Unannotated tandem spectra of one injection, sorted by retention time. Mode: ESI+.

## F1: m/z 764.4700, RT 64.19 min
<pre>
408.4406 ... 100
390.4149 ... 49
747.5330 ... 43
407.4079 ... 40
746.7909 ... 25
321.9779 ... 24
507.3328 ... 16
745.8595 ... 13
389.4207 ... 12
579.6487 ... 12
</pre>

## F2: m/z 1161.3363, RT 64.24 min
<pre>
1000.8207 ... 100
1144.9203 ... 78
1127.0449 ... 74
1070.1174 ... 33
1145.9962 ... 32
826.9697 ... 25
676.7899 ... 24
601.4606 ... 21
1017.1190 ... 20
492.4371 ... 20
</pre>

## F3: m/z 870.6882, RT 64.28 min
<pre>
184.0536 ... 100
685.7257 ... 74
790.4480 ... 11
852.8909 ... 10
807.5444 ... 9
794.7906 ... 7
810.7289 ... 7
811.7996 ... 6
812.8838 ... 6
606.5285 ... 4
</pre>

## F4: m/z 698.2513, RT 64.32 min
<pre>
221.0838 ... 100
225.0423 ... 92
239.0943 ... 67
149.0445 ... 63
299.0608 ... 55
295.1024 ... 45
281.0502 ... 30
167.0550 ... 24
369.1208 ... 20
355.0689 ... 12
</pre>

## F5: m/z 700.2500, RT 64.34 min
<pre>
225.0424 ... 100
221.0838 ... 87
149.0445 ... 86
239.0944 ... 52
299.0609 ... 38
227.0383 ... 32
167.0549 ... 31
223.0804 ... 27
226.0424 ... 26
222.0841 ... 24
</pre>

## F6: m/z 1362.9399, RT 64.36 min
<pre>
1345.1558 ... 100
1344.2458 ... 80
1025.4012 ... 53
1219.8595 ... 53
411.0813 ... 48
1230.8275 ... 38
366.2162 ... 37
779.9363 ... 36
1204.5730 ... 36
1321.1753 ... 34
</pre>

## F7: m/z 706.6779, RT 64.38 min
<pre>
184.0725 ... 100
264.2682 ... 14
580.3573 ... 9
682.9246 ... 3
282.2841 ... 3
309.2212 ... 3
522.2673 ... 3
</pre>

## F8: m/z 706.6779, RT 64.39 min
<pre>
648.6346 ... 100
630.7085 ... 67
688.5391 ... 30
184.0393 ... 24
580.5148 ... 21
579.3328 ... 14
689.7817 ... 14
565.6904 ... 9
629.9436 ... 5
646.9048 ... 4
</pre>

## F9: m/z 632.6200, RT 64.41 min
<pre>
265.2713 ... 100
264.2681 ... 71
266.2746 ... 33
283.2820 ... 22
282.2785 ... 17
253.2714 ... 12
614.6130 ... 12
252.2680 ... 9
284.2849 ... 9
254.2752 ... 4
</pre>

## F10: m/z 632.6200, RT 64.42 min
<pre>
614.7160 ... 100
265.2834 ... 44
264.2850 ... 33
613.7925 ... 33
602.7308 ... 17
266.2680 ... 16
283.2754 ... 6
601.7178 ... 6
282.2650 ... 5
</pre>

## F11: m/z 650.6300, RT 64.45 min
<pre>
632.7025 ... 100
633.6572 ... 19
366.3365 ... 5
342.3187 ... 4
</pre>

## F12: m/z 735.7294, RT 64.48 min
<pre>
648.6412 ... 100
630.7538 ... 49
184.0510 ... 43
717.7791 ... 39
718.7454 ... 25
675.5878 ... 15
677.8018 ... 14
717.0422 ... 12
594.7495 ... 8
479.5042 ... 8
</pre>

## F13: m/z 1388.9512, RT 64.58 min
<pre>
1370.7148 ... 100
843.4733 ... 97
1371.8430 ... 81
1043.8137 ... 81
1187.0710 ... 67
1034.6743 ... 64
1161.1307 ... 63
825.5406 ... 63
1185.4091 ... 61
817.5306 ... 61
</pre>

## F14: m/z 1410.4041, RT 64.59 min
<pre>
847.5159 ... 100
1157.9515 ... 87
863.6171 ... 34
837.5919 ... 25
819.7117 ... 24
864.5883 ... 23
821.6086 ... 21
839.5409 ... 16
1393.2401 ... 13
1325.5861 ... 12
</pre>

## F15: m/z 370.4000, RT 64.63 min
<pre>
282.3529 ... 100
283.3431 ... 80
300.3488 ... 65
284.3430 ... 5
329.1189 ... 4
353.3433 ... 4
</pre>

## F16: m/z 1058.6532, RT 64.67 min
<pre>
1039.9890 ... 100
1041.0542 ... 97
606.6949 ... 89
605.5759 ... 82
999.0437 ... 74
1022.5597 ... 63
431.3586 ... 56
607.7296 ... 52
751.5864 ... 45
746.7268 ... 38
</pre>

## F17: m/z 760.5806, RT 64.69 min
<pre>
184.0998 ... 100
742.8625 ... 7
505.2505 ... 7
281.0891 ... 5
619.7651 ... 5
741.9233 ... 4
504.3658 ... 4
283.1053 ... 3
743.7861 ... 3
</pre>

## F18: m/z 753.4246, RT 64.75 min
<pre>
379.3784 ... 100
736.3147 ... 38
361.4027 ... 35
340.0220 ... 19
697.6111 ... 4
</pre>

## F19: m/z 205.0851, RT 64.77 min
<pre>
149.0192 ... 100
164.0202 ... 23
188.2196 ... 21
187.1808 ... 16
104.0469 ... 11
161.1058 ... 10
149.8475 ... 9
122.0920 ... 6
105.1045 ... 5
109.1309 ... 5
</pre>

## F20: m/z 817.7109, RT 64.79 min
<pre>
184.0532 ... 100
632.6786 ... 54
799.8385 ... 22
631.7615 ... 7
184.9925 ... 4
633.5064 ... 3
</pre>

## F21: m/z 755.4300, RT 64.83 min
<pre>
379.4100 ... 100
738.4742 ... 78
381.4309 ... 74
380.4468 ... 54
363.4360 ... 26
737.6250 ... 24
340.1041 ... 14
342.1116 ... 14
736.7782 ... 11
341.0561 ... 10
</pre>

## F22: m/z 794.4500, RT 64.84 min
<pre>
735.5280 ... 100
751.7841 ... 75
776.8768 ... 66
614.8457 ... 60
653.8004 ... 56
495.4944 ... 53
670.7697 ... 40
776.0913 ... 28
738.8188 ... 26
616.9120 ... 20
</pre>

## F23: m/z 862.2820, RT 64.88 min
<pre>
237.0786 ... 100
184.0728 ... 74
775.5175 ... 15
207.9970 ... 9
185.0760 ... 8
774.5073 ... 8
311.0971 ... 5
223.0627 ... 3
</pre>

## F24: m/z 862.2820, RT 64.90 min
<pre>
237.0508 ... 100
775.6509 ... 23
843.8872 ... 19
774.6404 ... 18
844.9072 ... 15
311.1375 ... 15
184.0193 ... 14
803.7955 ... 14
371.1396 ... 11
802.8000 ... 10
</pre>

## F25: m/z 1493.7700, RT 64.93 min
<pre>
1408.9067 ... 100
1374.4957 ... 89
1058.0981 ... 59
889.8312 ... 55
1434.9946 ... 55
752.9553 ... 53
1275.3439 ... 49
1094.0912 ... 44
1235.9352 ... 43
483.5128 ... 42
</pre>

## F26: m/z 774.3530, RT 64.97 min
<pre>
184.0728 ... 100
521.2584 ... 8
268.9777 ... 7
124.9995 ... 4
185.0766 ... 3
522.2600 ... 3
</pre>

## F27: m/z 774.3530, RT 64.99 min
<pre>
183.9966 ... 100
755.8705 ... 83
756.8170 ... 83
633.6605 ... 80
731.5648 ... 78
632.7349 ... 37
716.7012 ... 26
715.6240 ... 18
713.9297 ... 18
714.7256 ... 16
</pre>

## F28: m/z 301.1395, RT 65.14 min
<pre>
283.3124 ... 100
241.2654 ... 38
245.1957 ... 37
284.2838 ... 26
255.3166 ... 25
227.2800 ... 25
135.0151 ... 23
244.2938 ... 18
242.2763 ... 16
269.1756 ... 10
</pre>

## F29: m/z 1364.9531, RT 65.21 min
<pre>
1346.4752 ... 100
1305.5221 ... 48
1304.7417 ... 47
1215.0669 ... 44
1099.3606 ... 43
1329.8837 ... 41
1347.4354 ... 39
1348.4242 ... 38
1318.9429 ... 34
1280.0912 ... 32
</pre>

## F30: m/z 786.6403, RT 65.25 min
<pre>
184.0729 ... 100
395.3511 ... 29
423.3822 ... 27
392.2916 ... 5
364.2599 ... 4
</pre>

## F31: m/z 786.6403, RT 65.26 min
<pre>
392.3151 ... 100
364.2660 ... 83
423.4077 ... 41
768.7588 ... 33
395.3875 ... 32
184.0317 ... 27
390.3585 ... 7
393.1559 ... 3
645.7168 ... 3
</pre>

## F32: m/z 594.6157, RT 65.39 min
<pre>
576.7198 ... 100
295.2961 ... 72
267.2561 ... 67
323.3563 ... 40
239.2068 ... 35
326.3819 ... 31
298.3159 ... 27
577.6597 ... 21
270.2739 ... 17
328.3616 ... 15
</pre>

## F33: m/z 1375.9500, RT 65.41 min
<pre>
1357.6321 ... 100
1358.3900 ... 100
1302.1610 ... 64
1222.1207 ... 49
854.8558 ... 47
640.6010 ... 47
1366.9189 ... 39
1191.1575 ... 35
1016.4598 ... 32
1035.9093 ... 31
</pre>

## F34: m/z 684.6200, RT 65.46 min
<pre>
429.1337 ... 100
430.1312 ... 33
666.7911 ... 29
553.7365 ... 22
355.2442 ... 17
667.6798 ... 13
341.0764 ... 12
666.0248 ... 6
552.7947 ... 6
342.1329 ... 4
</pre>

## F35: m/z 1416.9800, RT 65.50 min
<pre>
871.5435 ... 100
843.5938 ... 84
853.5310 ... 39
825.6331 ... 36
575.6477 ... 13
547.7449 ... 12
851.8325 ... 11
872.4296 ... 10
689.6976 ... 8
1038.2196 ... 6
</pre>

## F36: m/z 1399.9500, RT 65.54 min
<pre>
852.6499 ... 100
851.6755 ... 95
823.6202 ... 89
850.7595 ... 89
824.5691 ... 80
822.6129 ... 61
1382.2213 ... 56
549.6236 ... 56
853.7452 ... 52
825.5803 ... 42
</pre>

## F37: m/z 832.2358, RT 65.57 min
<pre>
355.0692 ... 100
299.0609 ... 49
221.0839 ... 38
149.0445 ... 32
281.0504 ... 29
359.0276 ... 27
285.0089 ... 26
415.0354 ... 24
239.0944 ... 23
225.0424 ... 21
</pre>

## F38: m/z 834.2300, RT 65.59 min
<pre>
355.0690 ... 100
357.0663 ... 75
299.0608 ... 60
149.0445 ... 59
221.0839 ... 56
356.0693 ... 49
239.0943 ... 34
281.0503 ... 34
285.0087 ... 32
225.0424 ... 30
</pre>

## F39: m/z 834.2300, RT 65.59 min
<pre>
355.0808 ... 100
357.0735 ... 83
356.0802 ... 61
281.0277 ... 29
505.2303 ... 23
283.0204 ... 14
791.7382 ... 13
282.0251 ... 13
429.1365 ... 12
503.1449 ... 11
</pre>

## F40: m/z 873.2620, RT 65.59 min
<pre>
184.0726 ... 100
185.0762 ... 12
597.1961 ... 9
186.0767 ... 8
524.5525 ... 6
593.1650 ... 6
621.4364 ... 5
619.1633 ... 5
506.2444 ... 5
360.8246 ... 5
</pre>

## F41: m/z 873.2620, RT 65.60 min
<pre>
687.7247 ... 100
854.9479 ... 85
619.2784 ... 34
599.3958 ... 33
184.0263 ... 31
855.8500 ... 31
812.9286 ... 25
813.8458 ... 22
788.6947 ... 20
785.7810 ... 19
</pre>

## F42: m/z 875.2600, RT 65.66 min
<pre>
601.6985 ... 100
856.8416 ... 52
621.4745 ... 29
857.9084 ... 23
787.9246 ... 22
790.7095 ... 17
814.9463 ... 14
743.9984 ... 13
815.9513 ... 13
840.7075 ... 10
</pre>

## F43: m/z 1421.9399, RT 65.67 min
<pre>
274.9686 ... 100
575.5013 ... 35
573.4860 ... 34
601.5173 ... 14
547.4707 ... 13
256.9578 ... 11
95.0853 ... 6
237.2206 ... 6
109.1010 ... 4
176.9918 ... 4
</pre>

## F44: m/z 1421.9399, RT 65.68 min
<pre>
849.5646 ... 100
847.5956 ... 97
875.6058 ... 40
573.6068 ... 36
821.6030 ... 35
575.6194 ... 34
601.6185 ... 13
547.5989 ... 13
831.6332 ... 5
829.5959 ... 5
</pre>

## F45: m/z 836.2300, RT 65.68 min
<pre>
357.0658 ... 100
356.0690 ... 58
149.0444 ... 57
355.0687 ... 56
221.0837 ... 49
299.0605 ... 43
301.0577 ... 40
358.0665 ... 36
239.0941 ... 34
361.0248 ... 30
</pre>

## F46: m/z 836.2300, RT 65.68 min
<pre>
357.1134 ... 100
356.1291 ... 58
355.1257 ... 56
358.1324 ... 42
776.7144 ... 37
359.2099 ... 30
777.7241 ... 28
283.0952 ... 24
505.2113 ... 19
281.0836 ... 17
</pre>

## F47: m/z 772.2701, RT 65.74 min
<pre>
221.0839 ... 100
225.0423 ... 79
239.0943 ... 64
149.0445 ... 58
299.0608 ... 50
295.1024 ... 32
281.0503 ... 28
167.0550 ... 21
369.1207 ... 13
184.0729 ... 12
</pre>

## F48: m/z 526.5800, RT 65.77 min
<pre>
526.5753 ... 100
507.8254 ... 38
508.7816 ... 2
</pre>

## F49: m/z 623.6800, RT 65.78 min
<pre>
605.7303 ... 100
324.3948 ... 54
323.3638 ... 48
267.2643 ... 45
268.2621 ... 27
369.3947 ... 24
606.7361 ... 17
604.7153 ... 12
536.7271 ... 10
567.5023 ... 9
</pre>

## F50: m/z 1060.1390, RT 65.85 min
<pre>
524.6492 ... 100
536.7756 ... 40
431.4210 ... 30
1042.1013 ... 18
1043.1449 ... 10
1001.8682 ... 9
807.7075 ... 9
999.9976 ... 7
806.6406 ... 6
1001.1740 ... 6
</pre>

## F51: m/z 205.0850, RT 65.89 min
<pre>
149.0612 ... 100
163.9320 ... 87
163.0896 ... 36
188.1504 ... 33
187.0987 ... 21
144.9835 ... 20
104.1239 ... 18
135.1054 ... 17
148.0382 ... 15
159.1548 ... 11
</pre>

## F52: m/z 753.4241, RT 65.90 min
<pre>
379.3532 ... 100
361.3919 ... 34
735.8324 ... 29
736.5057 ... 29
696.6866 ... 24
339.9608 ... 21
697.6449 ... 18
390.3377 ... 9
391.3052 ... 9
734.6921 ... 9
</pre>

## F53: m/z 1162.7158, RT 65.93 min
<pre>
1145.1680 ... 100
1103.2185 ... 34
604.4578 ... 27
1144.3933 ... 19
814.4156 ... 17
1104.2896 ... 17
1119.0955 ... 16
638.0895 ... 15
1102.1719 ... 15
754.1472 ... 14
</pre>

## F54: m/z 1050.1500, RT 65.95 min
<pre>
525.5787 ... 100
524.5756 ... 49
526.5822 ... 48
</pre>

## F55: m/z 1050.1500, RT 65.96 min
<pre>
525.7151 ... 100
524.7505 ... 55
526.6633 ... 46
</pre>

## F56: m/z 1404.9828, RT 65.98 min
<pre>
1387.4028 ... 100
1253.8860 ... 55
1319.9797 ... 51
549.6205 ... 45
1044.9321 ... 42
913.2512 ... 37
1347.3641 ... 34
1002.7153 ... 32
1316.5797 ... 30
819.9672 ... 29
</pre>

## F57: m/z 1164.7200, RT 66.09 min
<pre>
1146.9456 ... 100
641.7808 ... 63
1105.4686 ... 56
524.6798 ... 39
1116.8918 ... 36
580.5193 ... 35
1147.5803 ... 35
464.5355 ... 30
935.2168 ... 29
468.4749 ... 27
</pre>

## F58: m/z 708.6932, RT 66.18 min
<pre>
690.6804 ... 100
650.6414 ... 46
691.6307 ... 27
632.7590 ... 25
482.5851 ... 24
439.4724 ... 21
673.4292 ... 18
652.6708 ... 10
663.6951 ... 7
467.4779 ... 6
</pre>

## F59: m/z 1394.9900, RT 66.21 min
<pre>
846.5739 ... 100
1377.2683 ... 89
1335.3502 ... 82
848.8289 ... 75
874.6942 ... 65
1341.1869 ... 56
820.4291 ... 52
827.6130 ... 49
547.6248 ... 49
873.6552 ... 48
</pre>

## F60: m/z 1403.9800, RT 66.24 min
<pre>
1386.4622 ... 100
801.5430 ... 47
1385.8102 ... 44
853.7089 ... 31
907.0226 ... 28
1140.2245 ... 20
837.9725 ... 20
1160.7274 ... 20
1022.1016 ... 19
1133.6423 ... 19
</pre>

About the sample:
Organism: Homo sapiens
Mass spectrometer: LTQ Orbitrap Velos
Extract: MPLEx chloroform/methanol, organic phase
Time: 12 h
Treatment: mock infection
Method: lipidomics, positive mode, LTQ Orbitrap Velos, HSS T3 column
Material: primary human airway epithelial cells
Dataset: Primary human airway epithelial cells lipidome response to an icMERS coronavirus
